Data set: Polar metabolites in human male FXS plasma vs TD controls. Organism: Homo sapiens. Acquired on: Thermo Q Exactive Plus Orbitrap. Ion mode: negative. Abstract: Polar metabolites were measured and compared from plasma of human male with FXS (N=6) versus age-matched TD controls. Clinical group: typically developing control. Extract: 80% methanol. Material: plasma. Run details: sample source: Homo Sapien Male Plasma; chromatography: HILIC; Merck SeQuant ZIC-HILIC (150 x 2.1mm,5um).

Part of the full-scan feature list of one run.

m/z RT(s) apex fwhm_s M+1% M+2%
468.249 132 4.0e5 10 21 -
407.221 132 1.6e5 13 - -
568.327 132 8.9e4 11 - -
579.342 132 8.7e4 9 - -
188.006 133 7.4e5 11 - -
155.107 133 6.7e5 11 23 -
288.620 133 3.0e5 9 36 -
79.955 133 2.5e5 14 - -
349.239 133 1.2e5 20 - -
431.218 133 1.1e5 11 - -
237.007 133 9.4e4 7 - -
395.220 133 9.2e4 10 - -
554.311 134 4.1e5 10 31 -
229.108 134 2.7e5 9 - -
542.347 134 2.3e5 10 33 -
555.342 134 1.7e5 11 - -
579.207 134 1.1e5 9 - -
395.257 134 9.5e4 9 - -
682.341 134 9.0e4 4 - -
343.132 134 8.8e4 7 - -
239.129 134 7.0e4 6 - -
79.956 135 4.8e5 11 - -
174.022 135 1.8e5 28 - -
168.115 135 1.6e5 10 - -
174.115 135 1.4e5 9 - -
391.226 135 1.3e5 19 - -
323.223 135 1.0e5 16 - -
542.310 135 1.8e5 10 29 -
299.186 135 8.3e4 9 - -
75.007 136 7.7e5 13 - -
291.626 136 3.8e5 10 18 -
204.981 136 2.6e5 9 - -
108.052 136 2.0e5 9 - -
465.250 136 1.9e5 10 35 -
231.051 136 1.8e5 9 - -
122.071 136 1.2e5 10 - -
269.116 136 6.8e4 9 - -
528.295 136 1.9e5 10 26 17
381.205 136 1.2e5 9 - -
375.120 136 7.3e4 11 - -
242.176 138 7.9e5 7 16 -
190.050 138 1.8e5 7 - -
331.130 138 1.7e5 12 21 -
247.073 138 1.7e5 4 - -
213.186 138 1.5e5 9 - -
446.291 138 1.2e5 14 30 -
263.129 138 1.0e5 9 - -
99.044 138 8.4e4 7 - -
583.257 138 6.8e5 10 38 8
331.192 138 1.0e5 11 - -
488.193 138 9.3e4 9 - -
631.242 138 8.3e4 10 37 -
129.091 139 5.4e5 11 - -
141.091 139 5.0e5 11 - -
262.620 139 2.4e5 9 40 -
154.099 139 1.9e5 10 - -
287.023 139 1.8e5 9 - -
159.102 139 1.3e5 13 - -
211.170 139 1.0e5 10 - -
126.055 139 8.6e4 6 - -
221.104 139 7.8e4 10 - -
351.166 139 6.8e4 9 - -
309.207 139 2.1e5 14 - -
415.140 139 1.7e5 7 20 -
343.249 139 8.6e4 9 - -
509.276 139 7.2e4 11 - -
297.171 139 6.5e4 6 - -
447.130 140 1.4e5 9 - -
307.192 140 1.0e5 10 - -
295.173 140 6.9e4 5 - -
493.245 141 4.4e5 7 29 -
259.155 141 1.6e5 10 16 -
207.012 142 4.5e5 9 - -
514.285 142 3.6e5 6 31 -
156.066 142 2.3e5 9 - -
235.117 142 2.1e5 6 44 -
238.127 142 1.5e5 34 - -
266.163 142 1.2e5 7 41 -
285.207 142 1.2e5 9 - -
274.161 142 8.3e4 7 - -
528.265 142 2.1e5 7 35 -
549.329 142 2.0e5 7 28 -
533.334 142 1.8e5 7 34 -
519.317 142 1.6e5 10 28 -
380.665 142 1.2e5 9 56 -
345.164 142 9.1e4 6 - -
243.171 142 8.6e4 7 - -
269.151 142 8.4e4 6 - -
471.243 142 8.3e4 7 - -
241.108 142 7.9e4 11 - -
101.060 143 4.7e5 16 - -
425.231 143 3.5e5 7 21 -
138.055 143 2.4e5 10 - -
183.138 143 1.6e5 6 - -
136.039 143 1.4e5 77 - -
98.035 143 1.4e5 13 - -
167.057 143 1.2e5 6 - -
249.186 143 1.2e5 5 - -
118.004 143 1.1e5 7 - -
203.057 143 1.1e5 9 - -
187.097 143 1.0e5 6 - -
258.044 143 9.7e4 6 - -
295.191 143 9.3e4 9 - -
195.066 143 8.9e4 7 - -
147.055 143 7.8e4 6 - -
114.091 143 7.3e4 7 - -
231.088 143 6.9e4 16 - -
333.207 143 6.8e4 20 - -
266.090 143 6.7e4 10 - -
285.126 144 8.4e5 6 15 -
462.178 144 5.2e5 6 22 -
611.381 144 1.3e5 7 38 -
283.192 144 1.2e5 6 - -
639.344 144 7.8e4 7 - -
327.218 144 7.0e4 11 - -
517.302 144 6.9e4 11 - -
123.044 145 3.5e5 14 - -
309.669 145 3.0e5 4 31 -
215.092 145 2.5e5 7 - -
232.059 145 2.5e5 7 26 -
336.658 145 1.9e5 6 36 -
301.121 145 1.9e5 7 - -
286.115 145 1.8e5 4 - -
535.313 145 1.5e5 7 25 -
327.652 145 1.4e5 7 - -
85.065 145 1.3e5 6 - -
138.019 145 1.2e5 9 - -
259.119 145 1.2e5 11 - -
154.086 145 1.2e5 14 - -
599.252 145 1.1e5 6 - -
331.176 145 9.7e4 10 - -
325.202 145 8.8e4 7 - -
165.066 145 8.8e4 29 - -
153.091 145 8.3e4 7 - -
289.130 145 8.2e4 7 - -
245.139 145 8.2e4 6 - -
620.345 145 8.1e4 6 - -
505.266 145 8.0e4 6 - -
323.187 145 7.9e4 6 - -
431.230 145 7.9e4 6 - -
282.629 145 6.7e4 7 - -
332.184 145 6.5e4 4 - -
507.224 145 8.3e5 5 31 -
464.302 145 6.3e5 5 27 -
223.134 145 3.2e5 5 - -
302.661 145 2.0e5 6 38 -
463.307 145 1.9e5 6 - -
303.669 145 1.7e5 4 51 -
236.093 145 1.7e5 4 - -
505.302 145 1.6e5 5 - -
519.282 145 1.5e5 4 - -
259.137 145 1.3e5 4 - -
521.297 145 1.3e5 4 - -
397.169 145 1.3e5 6 - -
608.345 145 1.3e5 6 - -
447.276 145 1.2e5 6 - -
474.177 145 1.2e5 7 - -
277.129 145 1.2e5 9 - -
252.147 145 9.6e4 6 - -
606.329 145 8.5e4 6 - -
481.245 145 8.2e4 6 - -
255.160 145 6.6e4 14 - -
213.963 146 8.4e5 9 - -
311.666 146 5.7e5 4 22 -
133.057 146 5.0e5 7 - -
378.242 146 4.8e5 6 20 -
511.292 146 3.2e5 5 33 -
624.340 146 3.0e5 5 - -
149.060 146 2.6e5 7 - -
257.176 146 2.3e5 6 - -
627.376 146 2.2e5 5 39 -
376.226 146 1.7e5 5 18 -
526.213 146 1.7e5 5 60 -
202.108 146 1.6e5 7 - -
525.271 146 1.4e5 6 27 -
265.108 146 1.2e5 6 - -
229.062 146 1.1e5 10 - -
135.011 146 9.2e4 11 - -
376.200 146 7.9e4 6 - -
295.112 146 7.2e4 4 - -
127.075 146 6.9e4 10 - -
321.171 146 6.7e4 7 - -
539.251 146 6.5e5 6 30 9
443.156 146 5.3e5 6 23 -
221.074 146 2.4e5 5 32 -
304.161 146 1.3e5 6 - -
226.891 148 1.1e5 11 - -
260.145 148 8.3e4 6 - -
144.066 148 6.6e4 10 - -
122.897 149 7.2e5 11 - -
224.894 149 4.5e5 10 - -
222.897 149 3.9e5 11 - -
173.990 149 2.9e5 9 - -
166.887 149 2.1e5 10 - -
94.992 149 1.3e5 34 - -
144.045 149 1.2e5 13 - -
367.159 149 6.7e5 6 - -
369.174 149 2.7e5 6 - -
175.062 150 6.0e5 9 - -
110.035 150 5.4e5 13 - -
76.003 150 3.2e5 7 - -
202.073 150 3.1e5 7 - -
150.030 150 2.6e5 19 - -
79.956 150 2.3e5 9 - -
133.059 150 2.1e5 6 - -
98.035 150 1.5e5 9 - -
147.030 150 1.4e5 7 - -
118.003 150 1.4e5 7 - -
94.040 150 1.3e5 6 - -
122.071 150 1.3e5 24 - -
142.040 150 1.2e5 6 - -
100.003 150 1.1e5 9 - -
201.089 150 9.5e4 7 - -
205.073 150 9.4e4 9 - -
206.996 150 8.6e4 10 - -
160.070 150 8.2e4 6 - -
180.041 150 6.7e4 6 - -
122.035 152 8.2e5 7 - -
186.078 152 7.5e5 86 - -
121.040 152 6.8e5 36 - -
147.067 152 6.7e5 16 - -
213.089 152 3.4e5 7 - -
133.040 152 3.2e5 13 - -
160.051 152 3.2e5 7 - -
116.024 152 2.8e5 7 - -
196.062 152 2.5e5 7 - -
135.066 152 2.3e5 7 - -
152.046 152 2.2e5 19 - -
146.024 152 2.2e5 24 - -
162.078 152 1.9e5 9 - -
204.088 152 1.6e5 14 - -
199.062 152 1.4e5 47 - -
176.046 152 1.4e5 7 - -
151.062 152 1.3e5 9 - -
177.041 152 1.3e5 7 - -
197.082 152 1.2e5 7 - -
172.070 152 1.2e5 17 - -
185.046 152 1.1e5 9 - -
199.073 152 1.1e5 7 - -
108.032 152 1.1e5 16 - -
115.050 152 1.1e5 6 - -
188.093 152 1.1e5 7 - -
213.077 152 1.0e5 19 - -
164.034 152 8.5e4 13 - -
180.077 152 7.8e4 7 - -
212.057 152 6.8e4 7 - -
240.100 152 6.6e4 7 - -
215.056 153 8.4e4 27 - -
91.021 155 5.3e5 11 - -
180.033 155 4.6e5 22 - -
171.011 155 1.3e5 13 - -
249.926 155 1.0e5 17 - -
820.569 155 8.2e4 13 - -
161.024 156 1.8e5 16 - -
79.956 156 1.4e5 11 - -
137.023 156 1.0e5 72 - -
247.929 156 9.5e4 22 - -
212.002 158 1.7e5 10 - -
137.939 158 1.1e5 148 - -
233.067 158 8.3e4 30 - -
162.985 159 2.5e5 10 - -
111.008 159 2.3e5 390 - -
266.018 159 1.4e5 13 - -
165.055 159 1.3e5 23 - -
162.982 159 1.2e5 10 - -
127.075 159 8.6e4 34 - -
195.991 159 7.8e4 6 - -
190.062 159 6.9e4 6 - -
131.070 160 2.6e5 27 - -
228.089 160 2.3e5 10 - -
117.045 160 1.3e5 7 - -
218.996 160 1.1e5 7 - -
92.032 160 1.0e5 7 - -
158.054 160 9.0e4 9 - -
90.026 160 9.0e4 26 - -
172.051 160 8.8e4 9 - -
129.038 160 8.5e4 65 - -
121.059 160 8.0e4 6 - -
93.000 162 2.2e5 16 - -
247.028 162 2.0e5 13 9 -
167.034 162 1.2e5 20 - -
151.039 162 1.1e5 57 - -
104.024 162 1.1e5 9 - -
274.039 162 1.1e5 12 - -
72.992 162 1.0e5 11 - -
84.027 162 9.3e4 6 - -
168.049 162 8.3e4 13 - -
95.060 162 8.1e4 7 - -
100.003 163 1.3e5 11 - -
115.014 163 1.1e5 7 - -
73.016 163 7.3e4 11 - -
74.989 165 4.8e5 17 - -
341.109 165 3.4e5 23 - -
173.986 165 2.1e5 11 - -
92.020 165 1.4e5 20 - -
143.070 165 9.2e4 69 - -
93.018 165 9.1e4 14 - -
201.077 168 3.1e5 33 - -
174.066 168 2.2e5 14 - -
241.084 168 1.9e5 3 - -
188.093 168 1.8e5 39 - -
211.073 168 1.7e5 68 - -
155.035 168 1.7e5 32 - -
176.057 168 1.5e5 105 - -
142.040 168 1.5e5 22 - -
203.057 168 1.5e5 35 - -
205.073 168 1.4e5 29 - -
252.100 168 1.3e5 7 - -
170.046 168 1.3e5 16 - -
213.078 168 1.2e5 7 - -
137.071 168 1.1e5 40 - -
218.068 168 1.1e5 7 - -
147.055 168 1.1e5 6 - -
212.057 168 1.1e5 9 - -
172.070 168 9.9e4 10 - -
106.036 168 9.9e4 13 - -
123.066 168 9.6e4 10 - -
96.044 168 9.4e4 16 - -
93.044 168 9.0e4 39 - -
264.100 168 8.1e4 69 - -
187.097 168 7.9e4 6 - -
155.045 168 7.9e4 10 - -
278.116 168 7.5e4 17 - -
149.071 168 6.9e4 16 - -
116.927 169 7.2e5 22 - -
187.073 169 8.8e4 26 - -
189.985 170 1.4e5 9 - -
123.901 172 1.4e5 17 - -
209.045 172 7.3e4 22 - -
253.072 172 6.9e4 32 - -
98.948 175 1.6e5 7 - -
148.039 175 1.3e5 24 - -
117.927 175 1.2e5 79 - -
183.029 175 9.2e4 20 - -
249.089 175 8.5e4 39 16 -
165.018 175 6.6e4 9 - -
162.019 176 1.4e5 12 - -
287.023 176 1.3e5 12 - -
149.994 176 8.3e4 29 - -
191.001 179 4.0e5 12 - -
158.081 179 1.3e5 45 - -
218.068 179 9.0e4 12 - -
298.157 179 8.3e4 129 - -
312.172 181 2.0e5 153 - -
206.045 181 1.3e5 26 - -
134.060 181 1.2e5 23 - -
97.065 181 1.2e5 22 - -
179.045 181 1.1e5 30 - -
145.061 181 9.6e4 30 - -
154.983 181 8.2e4 17 - -
134.972 181 6.9e4 9 - -
265.148 182 3.3e5 119 - -
144.045 182 2.2e5 22 - -
174.022 182 1.6e5 39 - -
352.016 182 1.1e5 22 - -
156.066 182 1.1e5 36 - -
220.101 182 7.3e4 17 - -
139.003 182 6.9e4 19 - -
194.905 183 7.5e5 127 - -
140.045 183 1.3e5 47 - -
218.104 183 1.1e5 17 - -
79.029 183 9.9e4 26 - -
153.066 183 7.9e4 23 - -
212.057 183 7.6e4 10 - -
84.044 183 6.7e4 9 - -
170.081 183 6.6e4 35 - -
120.995 185 5.2e5 139 - -
188.035 185 2.9e5 22 - -
136.014 185 1.9e5 20 - -
79.956 186 3.7e5 19 - -
121.028 186 3.0e5 185 - -
130.065 186 2.1e5 14 - -
137.007 186 1.2e5 13 - -
104.024 186 1.0e5 13 - -
386.955 186 9.7e4 13 - -
197.082 186 6.9e4 22 - -
108.019 188 5.2e5 40 - -
106.980 188 4.6e5 161 - -
117.045 188 1.2e5 7 - -
151.061 188 1.1e5 50 - -
272.883 188 1.1e5 120 - -
96.044 188 1.0e5 39 - -
172.070 188 9.7e4 17 - -
95.060 188 9.6e4 52 - -
100.998 188 9.6e4 16 - -
94.040 188 9.5e4 24 - -
158.054 188 9.4e4 14 - -
106.048 188 8.9e4 12 - -
152.034 188 7.7e4 40 - -
178.073 188 7.5e4 14 - -
219.088 188 7.3e4 7 - -
121.059 188 7.2e4 7 - -
149.054 188 7.1e4 7 - -
125.071 188 6.8e4 6 - -
144.019 188 6.7e4 16 - -
215.057 188 6.7e4 6 - -
116.906 188 6.6e4 12 - -
136.998 189 1.1e5 158 - -
86.939 191 2.6e5 13 - -
154.086 191 7.2e4 29 - -
